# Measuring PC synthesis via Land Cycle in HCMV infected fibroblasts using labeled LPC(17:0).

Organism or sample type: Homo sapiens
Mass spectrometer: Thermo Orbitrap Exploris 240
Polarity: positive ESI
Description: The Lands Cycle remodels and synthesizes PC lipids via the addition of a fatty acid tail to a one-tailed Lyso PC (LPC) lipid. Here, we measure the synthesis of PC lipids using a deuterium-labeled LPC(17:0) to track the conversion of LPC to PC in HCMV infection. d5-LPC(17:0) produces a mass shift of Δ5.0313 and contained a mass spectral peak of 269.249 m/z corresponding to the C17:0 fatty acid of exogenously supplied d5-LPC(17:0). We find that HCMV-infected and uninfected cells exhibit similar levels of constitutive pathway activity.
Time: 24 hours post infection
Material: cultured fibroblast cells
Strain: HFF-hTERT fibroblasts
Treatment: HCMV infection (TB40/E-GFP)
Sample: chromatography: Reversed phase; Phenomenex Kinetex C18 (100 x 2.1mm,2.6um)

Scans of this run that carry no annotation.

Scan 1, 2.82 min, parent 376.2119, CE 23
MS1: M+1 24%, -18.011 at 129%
Dominant [over 50%]:
76.9770	84.0701	150.9693	152.0252	322.7759

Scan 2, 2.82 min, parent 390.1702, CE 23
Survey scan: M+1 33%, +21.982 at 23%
Dominant [over 50%]:
73.1008	202.0892
Intermediate [15 to 50%]:
83.9759	269.1902

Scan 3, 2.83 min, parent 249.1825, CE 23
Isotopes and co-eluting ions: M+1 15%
Dominant [over 50%]:
249.1830
Minor [up to 15%]:
79.8780	123.9797	124.9746	133.8264	139.9350	220.2321

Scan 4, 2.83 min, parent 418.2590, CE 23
Dominant [over 50%]:
51.8936	61.9134	62.9789	85.9736	86.1006	86.8679	191.8129	226.9476	335.0696

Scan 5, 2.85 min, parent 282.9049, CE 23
Dominant [over 50%]:
202.0774
Intermediate [15 to 50%]:
73.0689	203.0805	241.0685

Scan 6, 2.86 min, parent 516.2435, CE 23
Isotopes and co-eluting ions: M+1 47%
Dominant [over 50%]:
516.2430
Minor [up to 15%]:
57.9037	97.9151	202.0777	228.9602	268.8070	343.9612	352.8100

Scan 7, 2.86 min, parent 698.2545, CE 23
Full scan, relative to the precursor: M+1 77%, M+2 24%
Dominant [over 50%]:
202.0778
Intermediate [15 to 50%]:
80.9480	102.0872	109.8842	124.0528	138.1596	203.0844	207.1525	263.2578	309.9268	580.2421	672.4904

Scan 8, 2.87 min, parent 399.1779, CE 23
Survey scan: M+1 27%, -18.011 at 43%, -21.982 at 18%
Dominant [over 50%]:
399.1776
Minor [up to 15%]:
58.9331	156.1253	168.2200	202.0778	228.9679

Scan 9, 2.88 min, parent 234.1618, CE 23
Dominant [over 50%]:
202.0778	234.1622
Intermediate [15 to 50%]:
198.1856
Minor [up to 15%]:
59.0186	59.9870	73.0213	107.0617	163.1486

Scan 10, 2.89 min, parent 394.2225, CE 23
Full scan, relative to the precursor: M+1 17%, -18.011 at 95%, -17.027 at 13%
Dominant [over 50%]:
55.0263	89.9577	225.1135	254.9099	324.8236

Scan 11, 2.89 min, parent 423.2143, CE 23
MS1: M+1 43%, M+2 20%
Dominant [over 50%]:
423.2142
Minor [up to 15%]:
79.0850	89.9310	106.8566	122.1467	128.0175	206.8905	218.9642	228.9681	241.8031	376.3922	407.2171

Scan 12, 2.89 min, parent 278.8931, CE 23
Dominant [over 50%]:
91.0999

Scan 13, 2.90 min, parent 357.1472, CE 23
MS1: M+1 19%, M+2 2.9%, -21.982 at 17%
Dominant [over 50%]:
357.1470
Minor [up to 15%]:
53.9329	56.9841	81.9495	117.1318	228.9644

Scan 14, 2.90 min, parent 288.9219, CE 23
Dominant [over 50%]:
90.9769	128.0557	131.1308	135.1799	200.8692	220.9349	277.9612

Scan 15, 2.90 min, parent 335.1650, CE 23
Dominant [over 50%]:
50.0728	130.9802	143.9306	228.9594

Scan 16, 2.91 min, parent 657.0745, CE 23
Dominant [over 50%]:
80.9479
Intermediate [15 to 50%]:
73.0390	163.8427	191.0126	519.3918	584.3425	604.3719	619.8720

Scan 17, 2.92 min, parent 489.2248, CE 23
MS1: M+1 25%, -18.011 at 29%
Dominant [over 50%]:
489.2245
Minor [up to 15%]:
52.8548	85.5875	98.7648	199.7542	214.3692	228.9630	393.1842

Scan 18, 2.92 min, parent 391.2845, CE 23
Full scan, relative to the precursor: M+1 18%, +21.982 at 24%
Dominant [over 50%]:
75.0094	92.0879	127.9645	163.9997	273.0738	307.6918	330.9314

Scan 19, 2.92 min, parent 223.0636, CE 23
Dominant [over 50%]:
223.0634
Minor [up to 15%]:
56.0508	81.0546	86.1232

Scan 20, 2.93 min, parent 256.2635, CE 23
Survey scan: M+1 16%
Dominant [over 50%]:
256.2632
Minor [up to 15%]:
228.9655

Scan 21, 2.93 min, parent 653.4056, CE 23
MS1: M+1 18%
Dominant [over 50%]:
171.0701	228.9588	231.0010	242.2151	286.3441	300.9576	367.3329

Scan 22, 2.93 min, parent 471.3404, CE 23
Dominant [over 50%]:
51.9470	71.0112	158.8070	181.1996	265.0751	401.1833

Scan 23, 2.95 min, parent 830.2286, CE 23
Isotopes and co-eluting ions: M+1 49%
Dominant [over 50%]:
813.2004
Intermediate [15 to 50%]:
193.0497
Minor [up to 15%]:
112.9302	481.4496	633.2519	699.8664	720.4816

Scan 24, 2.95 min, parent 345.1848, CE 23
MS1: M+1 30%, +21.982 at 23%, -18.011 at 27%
Dominant [over 50%]:
199.9069	202.0894	308.9428
Intermediate [15 to 50%]:
55.9635

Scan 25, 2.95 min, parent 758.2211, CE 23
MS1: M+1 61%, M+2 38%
Dominant [over 50%]:
299.0616	503.1084
Intermediate [15 to 50%]:
149.0450	221.0849	239.0953	281.0500	341.0186	355.0696	359.0277	415.0359	429.0883
Minor [up to 15%]:
80.9480	225.0431	295.1040

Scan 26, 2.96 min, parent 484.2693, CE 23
Dominant [over 50%]:
228.9698	484.2765
Intermediate [15 to 50%]:
104.0316	107.1287	108.0818	119.8526

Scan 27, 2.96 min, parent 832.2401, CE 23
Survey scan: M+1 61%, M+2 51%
Dominant [over 50%]:
355.0696
Intermediate [15 to 50%]:
202.0892	299.0616	815.2130
Minor [up to 15%]:
203.0703	221.0848	239.0953	268.2560	281.0519	415.0370	429.0894	522.2263	737.6681

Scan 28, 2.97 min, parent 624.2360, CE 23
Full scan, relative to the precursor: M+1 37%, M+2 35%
Dominant [over 50%]:
131.9940	202.0659	228.9623
Intermediate [15 to 50%]:
122.9076	128.8330	154.2014	243.7566

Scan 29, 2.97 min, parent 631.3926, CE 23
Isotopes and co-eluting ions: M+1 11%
Dominant [over 50%]:
195.8632	202.0891	206.8076	228.9724
Intermediate [15 to 50%]:
146.8563	176.8187	177.1125	184.2336	438.9505	455.8221

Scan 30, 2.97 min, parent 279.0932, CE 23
Dominant [over 50%]:
279.0934
Minor [up to 15%]:
51.0682	88.9077	147.0725	202.0893	228.9663	246.0904

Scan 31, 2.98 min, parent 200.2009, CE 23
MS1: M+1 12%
Dominant [over 50%]:
200.2007

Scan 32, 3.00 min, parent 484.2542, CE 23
Dominant [over 50%]:
91.0757	125.9932	195.0355	262.0667	279.9158	446.4418

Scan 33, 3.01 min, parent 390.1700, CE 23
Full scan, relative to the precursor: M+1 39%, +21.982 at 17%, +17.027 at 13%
Dominant [over 50%]:
202.0659	202.0893	271.2992	380.8781
Intermediate [15 to 50%]:
68.0139	84.9864	137.0616	243.8668

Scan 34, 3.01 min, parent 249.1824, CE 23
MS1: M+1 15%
Dominant [over 50%]:
249.1835
Minor [up to 15%]:
120.1635	134.1644	142.9761	228.9701

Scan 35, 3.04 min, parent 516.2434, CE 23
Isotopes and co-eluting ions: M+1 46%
Dominant [over 50%]:
516.2429
Minor [up to 15%]:
71.9858	228.9679	323.3992	403.3514	461.1059	473.5309

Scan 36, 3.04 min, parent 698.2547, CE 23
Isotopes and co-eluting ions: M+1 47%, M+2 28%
Dominant [over 50%]:
80.9480	228.9679	295.1039	369.1215	458.1244
Intermediate [15 to 50%]:
105.0702	189.8194	315.8498	326.8883	403.9534	411.2131	514.4800	531.3395

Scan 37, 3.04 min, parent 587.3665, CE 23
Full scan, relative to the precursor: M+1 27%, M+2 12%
Dominant [over 50%]:
126.4799	202.0893	210.8321	228.9709

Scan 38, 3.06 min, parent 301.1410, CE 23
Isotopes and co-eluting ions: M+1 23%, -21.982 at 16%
Dominant [over 50%]:
301.1409
Minor [up to 15%]:
140.1034

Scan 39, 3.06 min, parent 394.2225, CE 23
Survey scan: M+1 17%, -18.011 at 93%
Dominant [over 50%]:
122.1465	195.2147	217.2397	223.9576	288.2000

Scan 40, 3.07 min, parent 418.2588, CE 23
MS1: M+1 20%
Dominant [over 50%]:
67.8799	80.9479	125.1284	157.9103	184.1840	222.7933	228.9675	317.3039	379.2624
Intermediate [15 to 50%]:
56.0851

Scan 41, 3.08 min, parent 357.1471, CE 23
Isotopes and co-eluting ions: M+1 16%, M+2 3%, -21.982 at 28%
Dominant [over 50%]:
357.1469
Minor [up to 15%]:
80.0724	287.0071

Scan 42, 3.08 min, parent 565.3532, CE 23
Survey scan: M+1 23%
Dominant [over 50%]:
128.2710	154.6393	202.0892
Intermediate [15 to 50%]:
152.2700	225.4073	318.1924	344.5017

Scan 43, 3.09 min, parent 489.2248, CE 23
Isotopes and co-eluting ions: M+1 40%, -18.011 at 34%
Dominant [over 50%]:
489.2248
Minor [up to 15%]:
77.0139	80.9476	87.0778	154.9328	201.1889	212.7804	228.9596

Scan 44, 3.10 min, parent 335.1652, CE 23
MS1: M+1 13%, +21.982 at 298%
Dominant [over 50%]:
202.0893	228.9618
Intermediate [15 to 50%]:
110.9415	228.9789

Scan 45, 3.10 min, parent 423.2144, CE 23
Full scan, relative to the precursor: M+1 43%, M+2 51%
Dominant [over 50%]:
423.2138
Intermediate [15 to 50%]:
202.0776
Minor [up to 15%]:
78.0926	152.8351

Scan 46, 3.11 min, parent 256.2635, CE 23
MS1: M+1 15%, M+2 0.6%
Dominant [over 50%]:
256.2633
Minor [up to 15%]:
202.0780

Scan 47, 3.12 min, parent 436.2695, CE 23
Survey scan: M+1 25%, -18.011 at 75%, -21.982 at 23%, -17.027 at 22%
Dominant [over 50%]:
202.0777
Intermediate [15 to 50%]:
110.0415	228.9623	242.1381

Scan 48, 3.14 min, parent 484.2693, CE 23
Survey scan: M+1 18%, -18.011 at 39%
Dominant [over 50%]:
202.0775
Intermediate [15 to 50%]:
228.9559	228.9694	380.2508	484.2765
Minor [up to 15%]:
117.8706

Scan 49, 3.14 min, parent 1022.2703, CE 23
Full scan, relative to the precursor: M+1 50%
Dominant [over 50%]:
1005.2429
Intermediate [15 to 50%]:
193.0502
Minor [up to 15%]:
107.9663	128.9538	143.9179	172.8294	172.8404	385.0911

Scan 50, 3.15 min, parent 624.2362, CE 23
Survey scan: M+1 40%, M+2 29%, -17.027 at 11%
Dominant [over 50%]:
130.6684	131.7805	198.5579	205.9522	228.9707	428.5377	463.9127

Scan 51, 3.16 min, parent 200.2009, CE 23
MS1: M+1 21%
Dominant [over 50%]:
200.2008
Minor [up to 15%]:
88.0758

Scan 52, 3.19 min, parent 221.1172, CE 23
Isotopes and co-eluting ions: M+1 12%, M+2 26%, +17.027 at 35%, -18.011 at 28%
Dominant [over 50%]:
221.1171
Minor [up to 15%]:
90.9767

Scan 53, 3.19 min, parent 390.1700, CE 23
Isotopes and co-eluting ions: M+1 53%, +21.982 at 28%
Dominant [over 50%]:
143.0481	202.0894	228.9716
Intermediate [15 to 50%]:
223.8074	361.1686

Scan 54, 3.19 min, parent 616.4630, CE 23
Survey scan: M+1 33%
Dominant [over 50%]:
89.0596	135.0045	135.9337	145.9313	161.9716	202.0892	228.9700	371.0532	401.2212	485.3083

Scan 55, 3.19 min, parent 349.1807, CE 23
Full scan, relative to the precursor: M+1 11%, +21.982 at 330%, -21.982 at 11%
Dominant [over 50%]:
203.0850
Intermediate [15 to 50%]:
53.9507	56.0094	89.9059	91.0212	103.9712	107.0346	200.8756

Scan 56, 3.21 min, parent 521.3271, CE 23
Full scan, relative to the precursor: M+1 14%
Dominant [over 50%]:
109.5469	120.4880	150.2869	154.9018	156.0370	161.4118	164.3801	172.1251	207.4250	229.5168	230.4425

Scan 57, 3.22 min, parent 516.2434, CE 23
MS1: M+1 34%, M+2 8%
Dominant [over 50%]:
516.2427
Minor [up to 15%]:
145.8747	228.9685	449.7736

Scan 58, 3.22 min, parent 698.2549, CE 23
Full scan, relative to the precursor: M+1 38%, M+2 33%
Dominant [over 50%]:
181.8134	194.2375	199.0573	202.0893	226.9716	295.1033	335.7361	346.1932	424.7889	487.1617	619.2244	682.7368
Intermediate [15 to 50%]:
116.0421	386.9515

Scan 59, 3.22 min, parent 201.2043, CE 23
Dominant [over 50%]:
201.2044
Minor [up to 15%]:
109.8664	188.8698

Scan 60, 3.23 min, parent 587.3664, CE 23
Dominant [over 50%]:
184.0208	228.9614	228.9738	518.3623

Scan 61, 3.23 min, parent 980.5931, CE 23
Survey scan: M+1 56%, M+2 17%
Dominant [over 50%]:
133.0860	202.0892	980.5947
Intermediate [15 to 50%]:
228.9607	251.9873	373.2154	467.4819	675.3561

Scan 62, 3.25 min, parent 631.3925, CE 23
Dominant [over 50%]:
133.0864	137.4525	436.7938	444.6469	509.5863

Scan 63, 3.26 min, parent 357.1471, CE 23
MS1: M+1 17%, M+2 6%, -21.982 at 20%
Dominant [over 50%]:
357.1469
Minor [up to 15%]:
82.9893	88.9785	148.8891	287.0057

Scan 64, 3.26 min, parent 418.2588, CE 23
Dominant [over 50%]:
202.0894
Intermediate [15 to 50%]:
61.1157	65.7586	70.3719	110.6882	140.6825	150.7672	154.5942	162.4776	174.1614	225.5415	286.2602	343.4948

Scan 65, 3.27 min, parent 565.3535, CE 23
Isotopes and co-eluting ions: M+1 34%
Dominant [over 50%]:
124.8955	158.1959	202.0893	228.9627	238.1790	467.7558
Intermediate [15 to 50%]:
120.0016	199.0188	217.2006

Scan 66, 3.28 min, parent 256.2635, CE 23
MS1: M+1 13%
Dominant [over 50%]:
256.2632

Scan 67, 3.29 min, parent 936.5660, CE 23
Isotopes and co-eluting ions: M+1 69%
Dominant [over 50%]:
133.0860	202.0892
Intermediate [15 to 50%]:
105.0702	132.0722	373.2157	484.8167

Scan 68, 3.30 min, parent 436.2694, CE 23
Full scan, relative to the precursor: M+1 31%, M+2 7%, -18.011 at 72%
Dominant [over 50%]:
70.0658	92.8766	95.1183	167.9773	175.9052	195.8549	228.9644	400.0081

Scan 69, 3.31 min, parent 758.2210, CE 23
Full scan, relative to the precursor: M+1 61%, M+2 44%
Dominant [over 50%]:
299.0616	429.0885
Intermediate [15 to 50%]:
221.0844	239.0948	281.0511	355.0695	359.0288	415.0370	503.1075
Minor [up to 15%]:
149.0452	167.0557	202.0894	225.0434	295.1032

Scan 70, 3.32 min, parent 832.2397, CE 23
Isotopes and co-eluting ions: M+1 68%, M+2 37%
Dominant [over 50%]:
355.0702
Intermediate [15 to 50%]:
221.0843	239.0953	281.0508	299.0616	429.0872
Minor [up to 15%]:
167.9523	225.0436	228.9670	245.1640	344.9783	359.0289	415.0356	718.1687

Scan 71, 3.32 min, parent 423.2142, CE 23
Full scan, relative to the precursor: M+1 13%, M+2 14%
Dominant [over 50%]:
423.2137
Minor [up to 15%]:
50.0595	59.0645	68.9489	70.1039	71.9393	99.0194	157.9976	190.1581	202.0660	354.8893

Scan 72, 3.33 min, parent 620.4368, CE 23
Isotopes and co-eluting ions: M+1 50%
Dominant [over 50%]:
89.0596	133.0859	228.9690	277.2158	603.4124	620.4312
Intermediate [15 to 50%]:
110.9535	171.9366	172.1542	182.9817	218.1048	415.8027	491.2877

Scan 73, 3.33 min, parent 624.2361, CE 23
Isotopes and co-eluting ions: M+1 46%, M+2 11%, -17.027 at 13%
Dominant [over 50%]:
69.9602	202.0895	228.9583	228.9705	465.3884
Intermediate [15 to 50%]:
384.6654

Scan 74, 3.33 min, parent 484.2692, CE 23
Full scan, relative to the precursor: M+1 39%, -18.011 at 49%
Dominant [over 50%]:
484.2750
Intermediate [15 to 50%]:
66.9617	79.0483	115.9335	124.0012	127.8621	228.9646	273.2963	277.8428	301.9131

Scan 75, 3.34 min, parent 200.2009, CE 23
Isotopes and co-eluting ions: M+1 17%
Dominant [over 50%]:
200.2008
Minor [up to 15%]:
88.0758

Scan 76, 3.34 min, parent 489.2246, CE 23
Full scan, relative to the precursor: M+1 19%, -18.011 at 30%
Dominant [over 50%]:
489.2242
Minor [up to 15%]:
94.9685	98.0676	181.8536	221.0314	228.9626	292.8461	328.8171

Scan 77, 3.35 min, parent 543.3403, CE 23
Dominant [over 50%]:
184.0731
Intermediate [15 to 50%]:
381.1417
Minor [up to 15%]:
185.0779	228.9724	292.0255	293.8207	394.2336	411.4945

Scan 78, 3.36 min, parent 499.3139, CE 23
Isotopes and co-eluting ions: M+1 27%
Dominant [over 50%]:
371.1620
Intermediate [15 to 50%]:
69.9405	96.8549	123.1634	139.9910	359.2570	406.7890	465.2871

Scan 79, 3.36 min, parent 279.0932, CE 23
Dominant [over 50%]:
279.0930
Minor [up to 15%]:
113.0038	128.9551	130.9559	152.0469	187.7711

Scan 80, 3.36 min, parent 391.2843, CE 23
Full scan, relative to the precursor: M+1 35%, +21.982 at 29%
Dominant [over 50%]:
202.0776
Intermediate [15 to 50%]:
56.5698	69.3199	70.9413	82.7046	89.2262	104.3593	115.7677	255.4844

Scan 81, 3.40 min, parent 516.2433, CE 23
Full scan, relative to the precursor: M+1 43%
Dominant [over 50%]:
516.2430
Intermediate [15 to 50%]:
202.0777
Minor [up to 15%]:
74.9063	92.1069	105.9675	136.0004	197.0611	203.0820	263.0242

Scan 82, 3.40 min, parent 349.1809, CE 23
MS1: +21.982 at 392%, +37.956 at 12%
Dominant [over 50%]:
202.0777
Intermediate [15 to 50%]:
228.9615
Minor [up to 15%]:
50.9048	266.9162	324.3973

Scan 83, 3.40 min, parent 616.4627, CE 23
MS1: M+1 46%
Dominant [over 50%]:
68.0952	107.8769	126.9668	241.9638	278.2775	502.8127

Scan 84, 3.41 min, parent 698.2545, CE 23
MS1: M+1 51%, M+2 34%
Dominant [over 50%]:
191.0147	212.1342	221.0841	228.9672	270.2060	295.8332	346.3152	357.1462	526.8376	567.1675	606.0367

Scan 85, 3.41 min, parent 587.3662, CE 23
Dominant [over 50%]:
228.9597	282.2733	332.9325	513.2708

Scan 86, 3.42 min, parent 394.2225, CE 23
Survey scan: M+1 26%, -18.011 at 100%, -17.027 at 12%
Dominant [over 50%]:
57.0577	148.1771	228.9611	228.9720	259.2970	281.8112

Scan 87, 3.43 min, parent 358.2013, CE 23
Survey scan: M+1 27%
Dominant [over 50%]:
228.9653	358.2047

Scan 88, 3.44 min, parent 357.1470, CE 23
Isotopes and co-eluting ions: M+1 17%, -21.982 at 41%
Dominant [over 50%]:
357.1469
Minor [up to 15%]:
62.0414	83.8673	121.0280	202.0658

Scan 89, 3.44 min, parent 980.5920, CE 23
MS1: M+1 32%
Dominant [over 50%]:
133.0859	228.9617
Intermediate [15 to 50%]:
105.0700	144.0769	228.9746	335.3626	353.2830	474.9567	542.8097	887.7999

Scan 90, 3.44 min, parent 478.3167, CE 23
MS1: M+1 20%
Dominant [over 50%]:
57.9534	63.0918	79.8897	114.9945	391.0317

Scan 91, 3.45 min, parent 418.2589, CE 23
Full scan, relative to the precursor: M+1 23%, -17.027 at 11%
Dominant [over 50%]:
65.1815	71.4681	74.6146	141.4966	266.4821	294.2606
